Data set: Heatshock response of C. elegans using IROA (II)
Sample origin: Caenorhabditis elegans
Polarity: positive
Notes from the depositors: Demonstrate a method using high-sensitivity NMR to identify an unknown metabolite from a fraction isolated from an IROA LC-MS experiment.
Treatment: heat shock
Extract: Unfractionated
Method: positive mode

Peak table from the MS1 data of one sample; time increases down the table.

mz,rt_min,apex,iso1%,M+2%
189.5649,6.35,2.4e6,-,-
210.0782,6.35,1.9e6,-,-
619.2726,6.35,1.7e6,-,-
344.2067,6.35,1.7e6,-,-
129.0546,6.35,1.5e6,-,-
197.5512,6.35,1.4e6,-,-
147.0653,6.35,1.4e6,-,-
188.1646,6.35,1.2e6,-,-
195.1381,6.35,1.1e6,-,-
107.0856,6.35,1.0e6,-,-
268.1310,6.35,9.5e5,-,-
119.0857,6.35,9.0e5,-,-
218.0643,6.35,7.7e5,-,-
197.1174,6.37,1.0e6,-,-
217.1074,6.37,8.4e5,-,-
185.1173,6.39,2.0e6,-,-
167.1068,6.39,1.9e6,-,-
202.1439,6.39,1.6e6,-,-
239.0890,6.39,6.1e5,-,-
230.1752,6.39,5.7e5,-,-
199.1330,6.41,2.9e6,9,-
315.1088,6.41,2.5e6,-,-
181.1224,6.41,1.8e6,-,-
316.1122,6.41,1.7e6,-,-
329.1559,6.41,1.4e6,-,-
227.1642,6.41,1.1e6,-,-
246.1701,6.41,1.1e6,-,-
239.1254,6.41,9.8e5,-,-
165.0912,6.41,8.4e5,-,-
267.1567,6.41,8.4e5,-,-
127.1118,6.43,1.1e6,-,-
183.1017,6.47,1.8e6,-,-
253.1911,6.47,1.6e6,-,-
201.1122,6.47,1.1e6,-,-
223.0940,6.47,8.7e5,-,-
362.0635,6.47,6.1e5,-,-
500.1148,6.47,6.1e5,-,-
184.1051,6.47,6.1e5,-,-
287.1139,6.50,3.4e6,-,-
288.1172,6.50,2.0e6,-,-
155.0703,6.50,1.2e6,-,-
362.2537,6.50,6.8e5,-,-
325.0683,6.52,2.6e6,-,-
335.1018,6.52,1.6e6,-,-
326.0717,6.52,1.5e6,-,-
336.1051,6.52,1.3e6,-,-
229.0929,6.52,9.9e5,-,-
227.0915,6.52,9.0e5,-,-
334.0984,6.52,7.4e5,-,-
462.1160,6.52,7.3e5,-,-
479.1729,6.52,5.7e5,-,-
255.1279,6.56,8.0e6,-,-
254.1245,6.56,6.2e6,-,-
253.1212,6.56,3.8e6,-,-
141.0911,6.56,3.3e6,-,-
245.0944,6.56,3.0e6,-,-
113.0961,6.56,2.5e6,-,-
251.1146,6.56,2.1e6,-,-
252.1179,6.56,2.1e6,-,-
190.0337,6.56,2.0e6,-,-
266.1385,6.56,1.7e6,-,-
202.5609,6.56,1.6e6,-,-
141.1275,6.56,1.0e6,-,-
140.0545,6.56,7.6e5,-,-
160.5678,6.56,6.7e5,-,-
251.1642,6.56,6.5e5,-,-
185.1148,6.58,6.9e6,9,-
308.2363,6.58,3.0e6,-,-
107.0704,6.58,2.8e6,-,-
293.1859,6.58,2.8e6,-,-
307.2330,6.58,2.5e6,-,-
294.1894,6.58,2.1e6,-,-
89.0598,6.58,1.3e6,-,-
306.2296,6.58,1.2e6,-,-
142.1228,6.58,9.7e5,-,-
180.1596,6.58,8.3e5,-,-
295.1928,6.58,7.4e5,-,-
309.1672,6.58,6.2e5,-,-
177.1639,6.60,4.1e6,-,-
167.1067,6.60,3.6e6,10,-
202.1438,6.60,3.2e6,-,-
185.1173,6.60,3.1e6,19,-
195.1745,6.60,2.9e6,-,-
253.1774,6.60,2.8e6,-,-
213.1850,6.60,1.5e6,-,-
207.0992,6.60,1.5e6,-,-
230.1752,6.60,1.4e6,-,-
274.1649,6.60,1.1e6,-,-
125.0962,6.62,1.9e6,-,-
143.1068,6.62,1.8e6,-,-
155.1067,6.63,4.2e6,-,-
109.1013,6.63,4.0e6,-,-
325.1621,6.63,4.0e6,-,-
155.0598,6.63,3.3e6,-,-
173.1173,6.63,2.9e6,-,-
326.1655,6.63,2.7e6,-,-
284.0580,6.63,2.7e6,-,-
156.1101,6.63,1.7e6,-,-
137.0962,6.63,1.5e6,-,-
175.5731,6.63,1.5e6,-,-
110.1046,6.63,1.5e6,-,-
174.1207,6.63,1.3e6,-,-
191.5806,6.63,1.1e6,-,-
268.0857,6.63,8.6e5,-,-
258.1700,6.63,7.4e5,-,-
240.1594,6.63,5.5e5,-,-
199.0965,6.67,1.3e6,-,-
227.1279,6.67,8.0e5,-,-
81.5205,6.69,6.4e6,-,-
153.1887,6.69,3.0e6,-,-
269.1359,6.69,1.5e6,15,-
147.1686,6.69,1.3e6,-,-
89.5067,6.71,6.9e6,-,-
146.0602,6.71,1.7e6,-,-
155.0903,6.71,1.3e6,-,-
321.1309,6.71,1.2e6,-,-
311.1465,6.71,1.2e6,-,-
172.1335,6.71,8.8e5,-,-
159.1018,6.71,7.5e5,-,-
148.1145,6.71,6.7e5,-,-
223.1303,6.71,5.7e5,-,-
222.1126,6.71,5.6e5,-,-
183.1381,6.73,1.6e6,16,-
213.1486,6.73,1.3e6,-,-
154.1227,6.73,1.3e6,-,-
216.1596,6.73,1.2e6,-,-
165.1275,6.73,7.0e5,-,-
253.1419,6.73,6.4e5,-,-
113.1263,6.75,1.0e6,-,-
112.1200,6.75,9.2e5,-,-
267.1591,6.75,7.5e5,-,-
109.1014,6.76,6.6e6,-,-
155.1067,6.76,4.8e6,-,-
147.0624,6.76,4.0e6,-,-
173.1173,6.76,3.6e6,-,-
186.1490,6.76,3.0e6,10,-
268.0631,6.76,2.5e6,-,-
183.1017,6.76,1.9e6,-,-
208.1309,6.76,1.4e6,-,-
111.1138,6.76,8.4e5,-,-
327.0839,6.76,5.3e5,-,-
229.1433,6.78,1.5e6,-,-
195.0990,6.78,8.7e5,-,-
174.1490,6.78,7.9e5,-,-
246.1701,6.78,6.3e5,-,-
170.1560,6.80,7.6e5,-,-
307.1510,6.80,6.8e5,-,-
118.1040,6.82,2.8e6,-,-
146.1256,6.82,2.2e6,-,-
185.5806,6.82,1.5e6,-,-
153.1491,6.82,1.5e6,-,-
171.1596,6.82,1.1e6,-,-
83.0856,6.82,9.6e5,-,-
225.0912,6.82,6.3e5,-,-
167.1375,6.84,8.3e6,-,-
144.1101,6.84,7.0e6,-,-
148.1235,6.84,6.4e6,-,-
308.2068,6.84,5.8e6,-,-
314.1655,6.84,5.6e6,29,-
325.2024,6.84,5.2e6,-,-
162.1207,6.84,5.2e6,-,-
207.1592,6.84,4.9e6,-,-
166.1341,6.84,4.6e6,-,-
324.1991,6.84,4.5e6,-,-
320.2471,6.84,3.5e6,-,-
309.2271,6.84,3.5e6,18,-
309.2103,6.84,3.5e6,-,-
326.2058,6.84,3.4e6,-,-
323.1957,6.84,3.4e6,-,-
319.2437,6.84,3.2e6,-,-
111.0805,6.84,3.1e6,-,-
127.1118,6.84,2.9e6,10,-
321.2504,6.84,2.6e6,-,-
318.2404,6.84,2.3e6,-,-
147.1202,6.84,2.2e6,-,-
117.1006,6.84,1.9e6,-,-
322.1924,6.84,1.9e6,-,-
111.1169,6.84,1.5e6,-,-
148.0969,6.84,1.4e6,-,-
329.1362,6.84,1.1e6,-,-
326.2536,6.84,1.1e6,-,-
112.0839,6.84,1.0e6,-,-
321.1890,6.84,1.0e6,-,-
154.1169,6.84,8.7e5,-,-
89.1059,6.84,7.8e5,-,-
129.1274,6.85,4.7e6,9,-
153.0911,6.85,2.7e6,-,-
331.2091,6.85,2.3e6,13,-
237.1486,6.85,1.1e6,-,-
145.1224,6.85,8.1e5,-,-
179.1069,6.85,6.7e5,-,-
199.1330,6.87,1.8e6,-,-
198.1490,6.91,7.7e6,-,-
216.1595,6.91,5.2e6,-,-
238.1414,6.91,4.2e6,-,-
233.1495,6.91,8.0e5,-,-
202.1439,6.91,5.5e5,-,-
155.0467,6.93,1.4e6,-,-
98.9843,6.93,5.5e5,-,-
81.5205,6.95,7.2e6,-,-
